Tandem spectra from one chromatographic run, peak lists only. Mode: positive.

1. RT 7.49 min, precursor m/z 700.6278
55.0187 = 65; 57.0708 = 3; 73.0292 = 7; 77.0405 = 3; 87.0267 = 4; 89.0062 = 54; 105.0013 = 4; 115.0214 = 29; 143.0163 = 75; 413.3099 = 12; 547.2581 = 4; 683.6014 = 100

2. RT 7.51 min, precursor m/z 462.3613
55.0187 = 81; 89.0062 = 9; 89.9859 = 4; 115.0217 = 15; 143.0164 = 100; 175.0428 = 9; 193.0527 = 6; 198.8148 = 4; 326.1235 = 4; 368.1595 = 5; 413.3072 = 29; 445.3342 = 85

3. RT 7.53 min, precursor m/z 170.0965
65.0394 = 1; 92.0501 = 13; 93.0579 = 21; 128.9509 = 1; 146.9617 = 1; 153.0696 = 2; 170.0965 = 100

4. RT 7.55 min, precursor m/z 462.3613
55.0188 = 64; 73.0292 = 6; 115.0216 = 17; 143.0162 = 79; 175.0431 = 19; 193.0533 = 9; 255.1512 = 4; 288.8347 = 4; 365.3497 = 4; 413.3088 = 21; 421.6530 = 4; 445.3340 = 100

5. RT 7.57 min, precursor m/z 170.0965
65.0393 = 1; 92.0500 = 13; 93.0578 = 21; 128.9509 = 1; 146.9610 = 1; 152.0617 = 1; 153.0696 = 1; 170.0965 = 100

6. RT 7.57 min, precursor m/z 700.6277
55.0187 = 88; 63.0433 = 4; 73.0293 = 8; 76.9317 = 3; 85.1017 = 4; 89.0061 = 63; 91.0580 = 7; 105.0008 = 4; 115.0218 = 33; 143.0163 = 98; 371.0996 = 4; 395.2164 = 3; 413.3089 = 8; 431.3165 = 5; 683.6003 = 100

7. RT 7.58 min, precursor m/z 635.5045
65.3059 = 2; 65.6534 = 16; 65.6574 = 19; 69.0734 = 2; 80.5646 = 3; 97.4232 = 3; 160.6901 = 3; 315.1503 = 2; 635.5047 = 100

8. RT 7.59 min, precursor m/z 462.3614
55.0187 = 78; 89.0063 = 11; 115.0216 = 13; 119.0172 = 6; 143.0163 = 97; 175.0433 = 21; 269.0768 = 6; 396.0045 = 7; 413.3068 = 27; 445.3341 = 100; 445.3908 = 8

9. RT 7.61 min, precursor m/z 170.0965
59.0610 = 1; 65.0394 = 1; 92.0501 = 13; 93.0579 = 22; 124.0870 = 1; 128.9512 = 1; 146.9613 = 1; 153.0699 = 1; 170.0965 = 100

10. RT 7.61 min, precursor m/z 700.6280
55.0187 = 94; 57.0705 = 5; 61.0113 = 3; 71.0861 = 6; 73.0290 = 10; 89.0062 = 53; 105.0007 = 12; 115.0216 = 31; 143.0163 = 75; 156.1402 = 2; 161.0270 = 5; 198.8175 = 2; 304.2438 = 3; 413.3091 = 15; 679.1683 = 3; 683.4892 = 4; 683.6002 = 100

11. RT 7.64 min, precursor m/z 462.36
50.9539 = 6; 55.0187 = 76; 89.0062 = 11; 106.9541 = 6; 115.0215 = 23; 143.0161 = 100; 175.0425 = 12; 192.8255 = 7; 193.0530 = 11; 255.8444 = 7; 316.3156 = 6; 384.4192 = 6; 413.3066 = 29; 445.3339 = 96

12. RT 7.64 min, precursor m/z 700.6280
55.0188 = 83; 57.0707 = 4; 71.0864 = 5; 73.0296 = 7; 85.1021 = 3; 89.0062 = 57; 89.0607 = 2; 105.0011 = 10; 115.0217 = 29; 143.0164 = 65; 151.1980 = 2; 269.9556 = 3; 284.1201 = 3; 413.3101 = 13; 449.3227 = 3; 683.4894 = 5; 683.6014 = 100

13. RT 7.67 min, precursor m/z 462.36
50.0186 = 5; 55.0188 = 70; 89.0064 = 11; 115.0216 = 12; 143.0163 = 100; 169.1039 = 6; 172.0577 = 5; 175.0429 = 27; 193.0532 = 6; 208.1311 = 6; 231.7811 = 5; 413.3096 = 10; 445.3346 = 87

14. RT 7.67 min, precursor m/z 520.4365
57.0706 = 24; 63.0224 = 4; 71.0864 = 5; 85.1023 = 5; 107.0499 = 30; 149.0600 = 22; 177.0547 = 84; 269.1389 = 6; 505.6501 = 5; 520.4364 = 100

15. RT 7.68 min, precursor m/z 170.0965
59.0611 = 1; 65.0395 = 1; 83.0610 = 1; 92.0501 = 13; 93.0579 = 22; 98.0717 = 1; 124.0877 = 1; 128.9512 = 1; 146.9616 = 1; 153.0699 = 1; 155.0730 = 1; 170.0966 = 100

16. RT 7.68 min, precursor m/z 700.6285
55.0187 = 79; 57.0708 = 4; 71.0864 = 5; 73.0293 = 5; 87.0268 = 2; 89.0062 = 55; 105.0012 = 9; 115.0215 = 24; 143.0163 = 76; 147.1436 = 2; 219.1868 = 3; 272.2497 = 2; 413.3076 = 11; 462.9311 = 2; 683.4906 = 4; 683.6011 = 100

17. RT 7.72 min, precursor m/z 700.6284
55.0187 = 87; 57.0705 = 3; 71.0863 = 5; 73.0291 = 11; 89.0062 = 47; 105.0010 = 9; 115.0216 = 28; 143.0163 = 76; 373.2146 = 3; 413.3080 = 15; 683.6002 = 100

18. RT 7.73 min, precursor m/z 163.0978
54.0348 = 44; 68.0502 = 8; 81.0455 = 49; 82.0533 = 73; 83.0609 = 4; 95.0610 = 19; 105.0455 = 3; 107.0608 = 3; 108.0564 = 4; 120.0558 = 8; 121.0762 = 4; 122.0716 = 54; 123.0795 = 44; 124.0873 = 10; 136.0870 = 23; 140.0816 = 15; 146.0718 = 9; 163.0981 = 100

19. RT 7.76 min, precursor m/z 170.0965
65.0394 = 1; 92.0501 = 12; 93.0579 = 20; 128.9511 = 1; 146.9613 = 1; 153.0702 = 1; 170.0966 = 100

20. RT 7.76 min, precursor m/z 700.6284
55.0187 = 88; 57.0709 = 3; 71.0862 = 4; 73.0289 = 5; 89.0063 = 51; 102.0563 = 3; 105.0011 = 6; 115.0216 = 30; 143.0162 = 70; 193.0660 = 2; 235.8104 = 3; 349.3230 = 3; 413.3085 = 18; 683.4891 = 5; 683.6005 = 100

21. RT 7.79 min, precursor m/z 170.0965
65.0396 = 1; 92.0501 = 13; 93.0579 = 20; 128.9511 = 1; 146.9613 = 1; 153.0701 = 1; 170.0966 = 100

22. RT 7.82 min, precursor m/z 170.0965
65.0393 = 1; 92.0501 = 12; 93.0579 = 20; 124.0868 = 1; 128.9510 = 1; 146.9614 = 1; 153.0697 = 1; 170.0965 = 100

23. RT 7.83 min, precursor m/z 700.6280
55.0187 = 81; 57.0709 = 4; 66.9668 = 7; 73.0291 = 14; 89.0062 = 54; 115.0215 = 27; 143.0163 = 65; 293.8956 = 3; 310.3651 = 2; 341.2278 = 3; 413.3104 = 14; 683.6011 = 100; 684.4801 = 4; 700.6212 = 4

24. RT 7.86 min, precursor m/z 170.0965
65.0393 = 1; 65.8966 = 1; 92.0501 = 12; 93.0579 = 18; 128.9509 = 2; 146.9612 = 1; 153.0704 = 1; 170.0965 = 100

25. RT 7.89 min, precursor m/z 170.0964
65.0393 = 1; 65.8946 = 2; 92.0501 = 13; 93.0579 = 20; 128.9513 = 2; 146.9612 = 2; 152.0620 = 1; 153.0705 = 2; 170.0965 = 100

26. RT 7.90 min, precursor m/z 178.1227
58.0660 = 18; 59.0737 = 2; 88.0222 = 4; 91.0549 = 33; 119.0495 = 38; 121.0655 = 3; 149.1202 = 2; 178.1228 = 100

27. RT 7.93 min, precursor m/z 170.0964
55.9352 = 1; 65.0393 = 1; 83.0496 = 1; 92.0501 = 14; 93.0579 = 20; 128.9510 = 3; 146.9615 = 2; 152.0621 = 1; 153.0701 = 1; 170.0965 = 100

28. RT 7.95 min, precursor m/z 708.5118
57.0708 = 19; 99.9532 = 3; 271.2888 = 3; 327.0775 = 34; 439.2041 = 6; 495.2672 = 65; 551.3291 = 35; 600.1047 = 3; 607.3877 = 4; 663.4557 = 27; 708.5065 = 100

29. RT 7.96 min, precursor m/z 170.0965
55.9351 = 1; 65.0395 = 1; 92.0501 = 14; 93.0579 = 20; 128.9509 = 4; 146.9613 = 4; 153.0700 = 1; 170.0965 = 100

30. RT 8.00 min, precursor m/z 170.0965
55.9353 = 1; 65.0393 = 1; 83.0499 = 1; 92.0501 = 13; 93.0579 = 22; 128.9510 = 6; 146.9614 = 6; 153.0700 = 1; 170.0966 = 100

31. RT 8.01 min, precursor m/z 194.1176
58.0660 = 15; 107.0496 = 15; 135.0442 = 53; 137.0603 = 3; 194.1177 = 100

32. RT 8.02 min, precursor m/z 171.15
55.0551 = 11; 69.0705 = 1; 72.0452 = 55; 83.0863 = 14; 89.0716 = 58; 92.0499 = 2; 93.0529 = 3; 93.0580 = 4; 94.0612 = 4; 100.1127 = 7; 113.1076 = 4; 154.1343 = 2; 171.1493 = 100

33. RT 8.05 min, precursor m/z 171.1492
55.0552 = 10; 69.0707 = 1; 72.0452 = 56; 83.0862 = 17; 89.0716 = 59; 93.0530 = 2; 93.0580 = 3; 94.0611 = 4; 100.1127 = 7; 171.1493 = 100

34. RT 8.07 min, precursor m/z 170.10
55.9352 = 3; 65.0394 = 1; 83.0499 = 1; 88.9690 = 1; 92.0501 = 15; 93.0579 = 24; 113.9640 = 1; 116.9725 = 1; 119.9574 = 2; 120.9650 = 1; 128.9510 = 12; 137.1700 = 1; 137.9679 = 1; 146.9614 = 12; 153.0701 = 1; 170.0966 = 100

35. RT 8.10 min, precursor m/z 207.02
74.9385 = 2; 84.9465 = 3; 98.9619 = 2; 115.9645 = 100; 116.9723 = 26; 133.9748 = 34; 156.9907 = 6; 165.9910 = 10; 184.0018 = 26

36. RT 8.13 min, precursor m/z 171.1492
55.0551 = 8; 69.0706 = 1; 72.0452 = 51; 83.0862 = 15; 88.9533 = 10; 89.0716 = 57; 100.1126 = 3; 106.9637 = 4; 120.0328 = 4; 126.9558 = 2; 130.0176 = 2; 138.0429 = 2; 148.0275 = 5; 166.0380 = 1; 171.1494 = 100

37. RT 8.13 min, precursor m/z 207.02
74.9382 = 2; 84.9466 = 3; 115.9645 = 100; 116.9723 = 25; 133.9748 = 29; 156.9908 = 4; 165.9911 = 9; 184.0017 = 25

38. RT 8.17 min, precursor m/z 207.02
57.9356 = 2; 65.8933 = 4; 74.9382 = 3; 84.9463 = 2; 115.9645 = 100; 116.9723 = 24; 133.9749 = 36; 138.9803 = 2; 156.9911 = 5; 165.9911 = 10; 184.0017 = 27

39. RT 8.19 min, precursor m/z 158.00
74.9384 = 2; 78.9977 = 16; 97.0082 = 50; 106.9924 = 28; 115.9645 = 2; 125.0028 = 100; 139.0183 = 4; 148.0185 = 4; 158.0033 = 3

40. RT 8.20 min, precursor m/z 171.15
53.9400 = 5; 55.0551 = 9; 72.0452 = 55; 72.9378 = 3; 83.0863 = 14; 88.9533 = 15; 89.0716 = 65; 97.0082 = 12; 106.9636 = 4; 120.0238 = 4; 121.9503 = 3; 126.9556 = 11; 129.9525 = 4; 130.0082 = 6; 144.9661 = 8; 147.9634 = 4; 148.0183 = 15; 171.1493 = 100

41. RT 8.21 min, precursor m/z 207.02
74.9382 = 3; 84.9462 = 3; 98.9620 = 2; 102.9566 = 3; 115.9645 = 100; 116.9723 = 27; 129.9799 = 4; 133.9748 = 48; 142.9754 = 2; 143.0164 = 2; 156.9906 = 7; 165.9909 = 11; 184.0017 = 29

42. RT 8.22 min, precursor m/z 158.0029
78.9978 = 18; 97.0082 = 52; 106.9924 = 31; 125.0028 = 100; 139.0182 = 4; 148.0186 = 4; 158.0031 = 3

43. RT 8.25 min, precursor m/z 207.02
115.9645 = 100; 116.9723 = 29; 129.9800 = 3; 133.9748 = 42; 143.0163 = 4; 156.9903 = 5; 165.9913 = 12; 184.0017 = 32

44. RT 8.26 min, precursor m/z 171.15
53.9400 = 11; 55.0551 = 10; 72.0452 = 60; 83.0863 = 15; 88.9532 = 10; 89.0716 = 61; 97.0083 = 20; 120.0239 = 7; 121.9503 = 9; 126.9557 = 21; 128.9511 = 7; 129.9529 = 6; 130.0083 = 10; 144.9663 = 18; 146.9616 = 7; 147.9650 = 8; 148.0187 = 26; 171.1494 = 100

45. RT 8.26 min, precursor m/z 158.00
78.9977 = 20; 97.0082 = 46; 106.9924 = 33; 125.0028 = 100; 139.0181 = 3; 148.0187 = 3; 158.0028 = 3

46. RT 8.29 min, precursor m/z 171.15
53.9400 = 15; 55.0551 = 8; 72.0452 = 60; 83.0863 = 15; 88.9530 = 9; 89.0716 = 61; 97.0082 = 19; 103.9399 = 10; 121.9503 = 12; 126.9557 = 29; 128.9512 = 8; 129.9534 = 10; 130.0082 = 10; 144.9662 = 24; 146.9617 = 8; 147.9647 = 12; 148.0187 = 20; 171.1494 = 100

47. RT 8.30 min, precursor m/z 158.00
78.9977 = 20; 97.0082 = 47; 106.9924 = 33; 125.0028 = 100; 139.0184 = 3; 148.0186 = 2; 158.0029 = 3

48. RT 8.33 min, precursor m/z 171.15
53.9400 = 22; 55.0552 = 11; 72.0452 = 54; 83.0863 = 14; 88.9529 = 13; 89.0716 = 61; 97.0082 = 16; 103.9399 = 10; 121.9504 = 13; 126.9558 = 36; 128.9510 = 11; 129.9529 = 12; 130.0082 = 7; 144.9663 = 34; 146.9614 = 11; 147.9640 = 13; 148.0187 = 17; 171.1494 = 100

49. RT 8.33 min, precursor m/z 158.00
78.9977 = 18; 97.0081 = 46; 106.9924 = 33; 125.0028 = 100; 139.0182 = 3; 148.0187 = 3; 158.0029 = 3

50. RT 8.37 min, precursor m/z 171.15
53.9400 = 19; 55.0552 = 8; 70.9426 = 7; 72.0452 = 65; 83.0863 = 14; 88.9531 = 13; 89.0716 = 64; 97.0081 = 12; 103.9401 = 12; 121.9504 = 13; 126.9557 = 39; 128.9511 = 10; 129.9530 = 11; 144.9661 = 36; 146.9614 = 10; 147.9651 = 15; 148.0190 = 14; 171.1494 = 100

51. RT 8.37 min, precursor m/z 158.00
78.9977 = 19; 97.0082 = 49; 106.9924 = 32; 125.0028 = 100; 139.0183 = 4; 148.0186 = 2; 158.0031 = 2

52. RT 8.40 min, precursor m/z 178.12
55.9352 = 1; 58.0660 = 16; 59.0737 = 2; 72.9377 = 2; 88.0221 = 9; 90.9486 = 3; 91.0549 = 30; 116.9636 = 1; 119.0495 = 36; 121.0650 = 3; 147.9625 = 1; 150.0268 = 2; 178.1228 = 100

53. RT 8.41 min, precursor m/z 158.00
78.9978 = 17; 97.0082 = 47; 106.9925 = 31; 125.0029 = 100; 139.0183 = 4; 148.0190 = 2; 158.0032 = 3

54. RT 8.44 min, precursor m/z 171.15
53.9400 = 18; 55.0551 = 9; 70.9427 = 8; 72.0452 = 49; 83.0863 = 12; 88.9531 = 12; 89.0716 = 54; 97.0081 = 7; 103.9397 = 8; 121.9503 = 13; 126.9557 = 31; 128.9509 = 9; 129.9529 = 8; 144.9662 = 29; 146.9615 = 7; 147.9654 = 11; 148.0187 = 10; 171.1494 = 100

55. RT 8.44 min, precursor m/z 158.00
78.9978 = 16; 97.0082 = 50; 106.9925 = 28; 125.0028 = 100; 139.0183 = 4; 158.0030 = 3

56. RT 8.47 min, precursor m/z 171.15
53.9400 = 20; 55.0552 = 10; 70.9425 = 7; 72.0452 = 57; 83.0863 = 14; 88.9531 = 12; 89.0716 = 63; 97.0081 = 6; 103.9398 = 12; 121.9504 = 10; 126.9557 = 35; 128.9512 = 7; 129.9537 = 8; 144.9661 = 30; 146.9614 = 6; 147.9645 = 11; 148.0185 = 10; 171.1493 = 100

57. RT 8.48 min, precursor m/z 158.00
78.9978 = 17; 97.0082 = 51; 106.9925 = 31; 125.0029 = 100; 139.0184 = 4; 148.0187 = 2; 158.0030 = 3

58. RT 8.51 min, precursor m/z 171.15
53.9400 = 17; 55.0551 = 9; 69.9347 = 5; 70.9426 = 5; 72.0452 = 52; 83.0862 = 15; 86.9737 = 5; 88.9531 = 9; 89.0716 = 63; 103.9398 = 10; 111.9688 = 5; 121.9503 = 12; 126.9557 = 29; 128.9508 = 6; 129.9532 = 6; 144.9662 = 28; 147.9651 = 9; 171.1493 = 100

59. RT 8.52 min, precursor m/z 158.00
78.9977 = 15; 97.0082 = 51; 106.9924 = 28; 125.0028 = 100; 139.0183 = 4; 148.0186 = 2; 158.0030 = 3

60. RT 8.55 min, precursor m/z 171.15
53.9400 = 14; 55.0552 = 10; 70.9426 = 6; 72.0452 = 58; 83.0862 = 16; 86.9737 = 5; 88.9530 = 12; 89.0716 = 57; 97.0081 = 5; 103.9401 = 9; 111.9688 = 5; 121.9505 = 11; 126.9557 = 28; 128.9510 = 5; 129.9524 = 5; 144.9661 = 25; 147.9653 = 8; 171.1493 = 100

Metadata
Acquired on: Q Exactive Plus
Preparation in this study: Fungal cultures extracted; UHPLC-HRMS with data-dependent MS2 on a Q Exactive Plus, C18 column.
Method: UHPLC-HRMS ddMS2 C18 Q Exactive Plus
Run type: medium control
Project: environmental fungi dataset 01
